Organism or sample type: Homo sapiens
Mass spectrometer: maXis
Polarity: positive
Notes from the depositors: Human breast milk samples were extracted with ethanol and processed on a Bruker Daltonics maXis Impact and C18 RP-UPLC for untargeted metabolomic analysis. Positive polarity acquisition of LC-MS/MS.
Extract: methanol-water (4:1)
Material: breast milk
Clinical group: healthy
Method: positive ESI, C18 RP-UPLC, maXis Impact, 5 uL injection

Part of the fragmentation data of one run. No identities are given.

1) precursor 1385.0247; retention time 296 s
mz,intensity
345.1782,999
226.1191,704
436.2599,456
780.4221,337
1385.0365,292
555.3147,267
346.1773,245
781.4354,234
327.1643,135
198.1218,119
228.1358,115
328.1497,107
804.9673,100
212.1445,94
356.1842,92
666.3722,85
780.4769,84
249.1353,84

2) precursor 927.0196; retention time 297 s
mz,intensity
226.1185,999
345.1764,878
183.1494,364
436.2536,292
211.1451,267
198.1230,226
507.2230,219
323.1709,173
598.3012,166
346.1809,152
227.1210,148
470.2420,140
230.1141,133
110.0710,131
327.1650,125
328.1498,125
640.3731,111
226.1587,110

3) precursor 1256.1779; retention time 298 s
mz,intensity
226.1187,999
438.2316,982
183.1484,440
323.1734,438
436.2592,346
439.2395,282
227.1213,249
470.2448,248
211.1436,230
624.3715,225
511.2830,205
198.1271,196
340.1648,195
662.4166,187
598.2936,182
212.1402,180
245.1298,178
341.1827,177

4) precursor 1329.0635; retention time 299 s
mz,intensity
226.1182,999
341.1795,270
436.2524,244
183.1481,236
211.1438,228
453.2428,190
268.1675,181
624.3716,167
422.2417,158
217.1307,157
640.3825,152
198.1207,145
410.2377,137
327.1742,134
473.2403,127
342.1799,124
598.3040,122
340.1568,121

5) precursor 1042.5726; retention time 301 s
mz,intensity
226.1192,999
183.1479,480
211.1428,458
436.2515,267
624.3716,211
354.1760,200
327.1648,199
198.1248,197
323.1685,191
511.2903,188
217.1346,179
453.2399,156
245.1274,150
339.2027,141
507.2166,139
598.2990,125
226.1523,119
396.2223,118

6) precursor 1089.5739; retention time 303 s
mz,intensity
226.1182,999
211.1436,434
436.2554,337
323.1723,332
183.1488,294
624.3654,249
217.1322,235
473.2399,219
578.2990,209
198.1261,179
507.2214,178
227.1205,175
282.1813,147
470.2413,146
453.2482,145
309.1528,138
339.2052,138
268.1671,137

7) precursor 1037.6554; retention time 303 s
mz,intensity
226.1173,999
183.1495,492
211.1445,392
323.1701,247
436.2570,216
339.2026,209
226.1546,176
354.1758,175
624.3651,175
340.1656,169
677.4000,165
408.2653,163
169.1333,162
197.1266,159
453.2404,152
507.2263,152
227.1038,150
115.0851,143

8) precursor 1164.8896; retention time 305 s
mz,intensity
226.1184,999
436.2550,606
345.1758,523
183.1498,467
211.1435,435
323.1748,311
640.3735,295
624.3737,288
598.3022,211
327.1664,209
1059.6276,209
198.1232,189
1143.6541,189
511.2914,187
697.3702,186
946.5353,169
309.1547,168
470.2427,161

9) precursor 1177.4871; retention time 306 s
mz,intensity
226.1189,999
341.1837,339
436.2583,273
211.1447,252
511.2840,242
183.1494,225
323.1681,217
342.1827,214
110.0719,184
598.3021,184
198.1220,177
1059.6187,169
905.4883,167
309.1584,133
533.3088,130
624.3713,129
339.2009,126
440.2498,124

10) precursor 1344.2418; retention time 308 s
mz,intensity
438.2322,999
226.1202,417
439.2350,195
624.3698,146
598.2960,145
211.1498,139
115.0857,138
440.2364,135
436.2510,130
327.1632,129
437.2530,125
200.1422,124
183.1481,120
323.1697,120
195.1108,111
286.1378,98
340.1998,97
1270.3613,97

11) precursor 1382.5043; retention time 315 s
mz,intensity
1363.7200,999
1364.7164,721
410.2374,582
226.1176,491
268.1682,483
1284.6924,466
211.1457,350
566.3405,339
1365.7439,334
473.2312,330
299.2079,309
682.3669,294
169.1299,270
453.2486,270
340.1581,268
1285.7029,268
318.1410,256
244.1660,247

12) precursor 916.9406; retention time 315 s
mz,intensity
226.1181,999
211.1446,459
323.1724,407
354.1783,359
183.1477,356
245.1306,217
198.1233,197
753.4440,188
227.1201,188
339.2009,185
226.1519,177
598.3021,177
640.3795,175
436.2569,175
862.4826,174
615.3633,164
624.3713,163
697.3641,163

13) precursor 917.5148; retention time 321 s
mz,intensity
226.1175,999
183.1483,786
211.1454,543
323.1718,426
110.0708,380
198.1226,366
115.0837,327
436.2552,326
453.2444,314
354.1776,302
309.1552,296
624.3704,286
327.1693,285
640.3758,277
217.1355,251
862.4815,240
227.1206,235
197.1322,222

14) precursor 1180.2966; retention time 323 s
mz,intensity
226.1173,999
298.1758,252
436.2501,244
1059.6123,236
453.2497,197
354.1725,190
511.3048,190
437.2494,185
327.1615,182
474.2806,182
183.1472,181
323.1690,172
1143.6647,171
410.2389,167
211.1473,166
598.3019,166
207.1126,165
905.4795,156

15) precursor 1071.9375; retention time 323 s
mz,intensity
226.1180,999
198.1257,392
211.1440,377
183.1494,364
323.1707,354
226.1530,334
436.2515,285
217.1372,266
624.3799,262
339.2046,254
1059.6210,241
169.1334,235
354.1739,235
453.2396,221
862.4804,203
245.1283,191
625.3708,181
511.2874,168

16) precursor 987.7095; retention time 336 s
mz,intensity
226.1177,999
183.1470,263
205.1218,231
211.1477,203
903.2412,199
323.1699,191
327.1635,169
354.1810,167
243.1452,165
325.1926,154
408.2657,154
436.2547,148
212.0992,134
663.3882,134
946.5451,121
889.5277,119
214.1286,117
339.2117,117

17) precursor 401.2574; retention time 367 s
mz,intensity
265.1316,999
247.1203,618
229.1114,236
283.1446,201
266.1348,112
211.1006,99
248.1242,81
249.1524,61
267.1377,41
288.1498,36
216.9785,27
165.0028,26
287.1786,25
115.0089,24
229.0777,24
327.1829,24
212.1059,22
309.1760,22

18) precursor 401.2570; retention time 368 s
mz,intensity
265.1317,999
247.1211,410
229.1124,191
211.0999,167
283.1422,109
249.1534,96
230.1197,55
151.9793,47
119.0880,46
248.1230,43
266.1321,43
377.0718,29
148.1203,28
97.9951,28
177.0706,28
219.0758,26
242.9964,26
309.1693,26

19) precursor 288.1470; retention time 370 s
mz,intensity
265.1335,999
247.1215,846
211.0999,462
229.1116,316
266.1342,227
283.1459,172
131.0035,114
146.9732,108
119.0956,91
125.9915,82
155.9748,70
267.1396,69
136.9132,68
208.9670,68
174.8974,67
119.0000,64
204.0042,64
163.9873,62

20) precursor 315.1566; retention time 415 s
mz,intensity
275.1522,999
293.1655,371
239.1327,224
257.1441,205
149.0604,80
105.0358,73
291.1210,69
179.0482,68
258.1461,59
269.0795,58
311.1731,57
219.1734,45
116.9744,40
309.1398,40
255.1109,39
98.9864,39
149.0223,37
271.1092,36

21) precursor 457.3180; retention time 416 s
mz,intensity
275.1526,999
293.1633,380
257.1422,194
239.1320,139
276.1568,98
311.1735,70
294.1671,60
277.1841,44
240.1317,24
258.1434,23

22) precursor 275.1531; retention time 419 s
mz,intensity
275.1518,999
257.1438,248
239.1317,243
258.1462,82
233.1021,33
223.1529,22
240.9024,20
120.9836,19
131.0358,19
165.0218,19
152.1973,19
131.0044,18
112.9902,17
163.0284,17
123.9794,17
146.9966,16
205.0848,16
147.0467,16

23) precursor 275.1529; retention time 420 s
mz,intensity
275.1517,999
257.1432,269
239.1335,224
258.1539,31
233.1139,29
259.1515,24
109.0040,21
240.1353,19
132.0457,19
257.1811,19
161.0470,18
215.0702,15
195.0686,14
191.0603,14
105.0007,14
151.0336,14
155.0381,14
209.0798,14

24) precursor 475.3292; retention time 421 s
mz,intensity
275.1530,999
293.1625,438
257.1395,210
239.1306,165
276.1518,105
258.1486,66
311.1744,33
439.3105,29
312.1741,29
88.0443,28
294.1627,27
308.1366,25
150.0054,23
473.3403,22
109.0302,22
189.9741,21
279.0520,21
329.1700,20

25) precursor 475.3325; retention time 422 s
mz,intensity
275.1524,999
293.1635,447
257.1425,187
239.1331,151
276.1588,124
294.1694,86
258.1464,39
277.1594,38
311.1736,36
291.1238,31
222.1033,29
242.8914,27
295.1756,24
371.2042,23
91.0623,22
116.0134,22
289.0989,22
275.1045,21

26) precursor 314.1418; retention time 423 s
mz,intensity
275.1519,999
293.1642,543
239.1345,184
257.1441,181
149.0543,132
276.1598,112
311.1674,103
105.0324,102
309.1350,97
255.1002,77
291.1250,74
148.9657,68
275.3242,65
294.1682,64
251.0704,62
259.1286,62
151.0266,59
136.0893,57

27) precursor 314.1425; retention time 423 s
mz,intensity
275.1522,999
293.1615,420
257.1457,194
149.0577,165
239.1301,111
151.0223,106
291.1218,89
258.1508,81
309.1339,79
271.0924,68
294.1735,63
275.1965,55
276.1625,55
259.1518,53
204.0560,51
116.9744,48
100.9661,48
219.1790,44

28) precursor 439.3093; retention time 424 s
mz,intensity
275.1530,999
293.1651,267
257.1434,141
239.1326,115
276.1564,74
258.1440,66
201.1839,45
355.1890,44
154.0129,40
217.1194,37
371.2103,37
242.0758,36
384.8671,36
231.0947,31
311.1732,31
216.9815,30
287.1819,30
337.1949,29

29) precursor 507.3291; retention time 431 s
mz,intensity
507.3285,999
301.1645,117
299.1313,108
367.3174,74
163.0702,54
371.0599,54
121.0691,53
327.8296,52
285.1712,49
332.0414,47
211.2089,46
286.1766,46
381.1954,45
283.1601,43
399.1143,43
232.0872,42
433.1543,42
270.0551,41

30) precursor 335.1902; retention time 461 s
mz,intensity
335.1898,999
317.1806,857
318.1840,316
189.0061,161
178.9843,128
140.9818,125
153.9958,112
165.0160,110
319.1853,108
130.9989,103
172.9908,90
110.9776,88
171.0055,88
279.1260,88
174.9897,78
211.0331,75
158.9993,72
187.0026,72

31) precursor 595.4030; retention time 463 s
mz,intensity
335.1909,999
317.1799,787
318.1816,124
336.1899,124
319.1595,100
257.1142,51
337.1835,48
317.3474,41
319.2120,39
162.1286,37
335.2507,36
342.1703,34
347.1747,31
315.1924,30
358.2247,30
495.1702,29
359.1579,29
301.2177,28

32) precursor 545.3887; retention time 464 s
mz,intensity
335.1913,999
317.1786,842
318.1811,185
336.1916,127
273.1743,40
353.2011,38
245.1048,34
285.1845,33
542.4944,32
123.0118,31
416.1225,31
492.4569,30
224.0453,29
186.0754,28
133.0994,27
101.9810,26
303.1206,26
510.4702,26

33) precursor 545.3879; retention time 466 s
mz,intensity
335.1915,999
317.1800,678
318.1858,236
336.1937,158
337.2752,75
295.1696,66
326.7987,62
243.0597,56
485.0997,55
148.9894,54
364.9761,53
529.2127,52
404.9258,50
303.2013,50
303.2718,50
280.0440,49
265.9245,48
261.1822,46

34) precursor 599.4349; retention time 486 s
mz,intensity
337.2057,999
319.1947,230
355.2162,194
338.2094,140
320.1969,56
356.2206,38
339.2145,28
321.2178,25

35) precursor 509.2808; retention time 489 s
mz,intensity
509.2781,999
453.2151,163
337.2032,158
252.9523,64
397.1564,61
453.1592,61
227.0403,55
279.0056,54
287.0840,53
125.0008,52
154.0280,50
425.8210,49
175.0043,49
221.0381,48
372.2083,48
255.8497,48

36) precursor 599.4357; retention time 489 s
mz,intensity
337.2065,999
338.2102,371
319.1934,284
355.2181,203
320.1938,111
356.2169,78
321.2244,59
418.8229,59
337.3954,53
513.7599,51
208.2083,50
497.2899,46
239.0396,45
563.1782,42
339.2302,39
349.9521,38
365.1030,37
256.0134,36

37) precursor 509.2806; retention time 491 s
mz,intensity
509.2798,999
337.1998,155
453.2171,103
83.1038,92
338.2172,92
334.1655,71
199.0612,69
223.0641,67
495.1018,65
279.9959,60
273.2264,58
337.1155,58
115.9699,58
228.0482,58
185.0862,56
366.1033,56
273.0542,55
241.0724,54

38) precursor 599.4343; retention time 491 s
mz,intensity
337.2058,999
338.2098,267
319.1995,241
355.2215,199
321.2355,66
177.8889,45
322.2273,43
179.9771,38
320.1985,36
356.2132,35
335.1659,34
326.1989,32
560.9302,32
339.2234,31
237.0821,31
204.1000,31
397.2901,30
347.2653,29

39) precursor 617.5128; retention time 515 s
mz,intensity
617.5063,999
393.9885,400
540.0154,345
101.0648,338
263.0175,310
264.2733,281
185.9499,246
217.0567,244
266.2888,233
558.0089,222
284.0958,220
196.9695,200
365.1064,198
475.9898,184
456.0011,178
547.3032,178
434.0195,176
411.9727,173

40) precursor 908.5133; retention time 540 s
mz,intensity
305.9817,999
306.9815,127
908.5078,126
603.5314,121
308.0008,117
604.5452,117
628.2547,85
605.5603,72
139.0544,60
257.9528,58
304.0783,54
507.1328,54
325.9790,53
339.2801,53
678.6946,52
346.9781,51
330.1260,50
665.5026,50

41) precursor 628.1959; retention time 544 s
mz,intensity
355.0711,999
299.0625,628
223.0643,479
225.0422,460
285.0095,327
359.0289,246
371.1010,244
357.0687,238
300.0662,232
356.0729,226
267.0058,221
303.0243,148
281.0496,141
167.0551,129
286.0130,120
226.0434,116
360.0296,104
268.9812,101

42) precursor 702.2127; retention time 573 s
mz,intensity
355.0689,999
299.0645,510
184.0732,500
223.0648,422
359.0309,404
225.0426,364
356.0703,297
371.1003,232
285.0100,216
429.0916,215
300.0659,175
357.0667,162
303.0182,158
360.0278,140
167.0556,139
281.0491,138
430.0907,128
361.0271,121

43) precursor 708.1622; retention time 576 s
mz,intensity
184.0734,999
708.1714,334
299.0702,129
358.0711,94
357.0657,84
361.0380,81
359.0316,78
169.0600,65
102.0892,58
167.0569,56
313.2720,54
329.2419,54
344.0409,53
143.0074,52
545.6578,52
356.0708,51
356.0931,50
431.0833,49

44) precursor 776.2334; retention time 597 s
mz,intensity
355.0702,999
299.0621,474
223.0651,425
356.0706,382
359.0288,380
371.1024,325
357.0683,258
429.0912,210
360.0269,174
373.0811,159
167.0575,152
300.0628,146
285.0089,130
225.0414,123
281.0540,117
303.0160,99
504.1001,88
224.0659,86

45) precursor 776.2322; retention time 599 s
mz,intensity
355.0703,999
359.0306,695
299.0613,478
371.1005,370
223.0654,363
285.0087,355
281.0521,273
429.0861,213
356.0696,201
167.0581,195
361.0279,189
373.0851,172
357.0729,165
225.0490,159
360.0291,151
224.0640,148
341.0194,138
297.0846,117

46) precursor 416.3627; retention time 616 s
mz,intensity
151.0760,999
416.3640,372
191.1059,334
150.0683,143
122.0739,104
152.0780,99
163.0759,67
173.0925,62
192.1121,51
164.0833,47
123.0797,38
153.0081,36
272.0883,36
111.0405,35
152.1044,34
175.1156,33
148.0078,32
149.0999,32

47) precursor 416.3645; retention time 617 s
mz,intensity
151.0752,999
191.1064,400
150.0678,259
416.3657,212
152.0833,158
163.0752,124
135.0829,86
176.0832,83
205.1248,78
164.0878,77
111.0411,56
192.1078,54
107.0519,47
149.0987,47
169.9469,46
177.0903,46
339.1877,46
383.3211,46

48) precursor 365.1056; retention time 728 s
mz,intensity
365.1095,999
200.8616,155
236.8783,105
216.8799,77
218.8806,77
80.9498,73
183.8626,66
277.8697,60
347.0907,58
199.8508,52
201.8604,52
217.8754,52
305.0835,52
184.0665,50
185.8894,49
196.8680,48
299.8576,47
239.9071,47
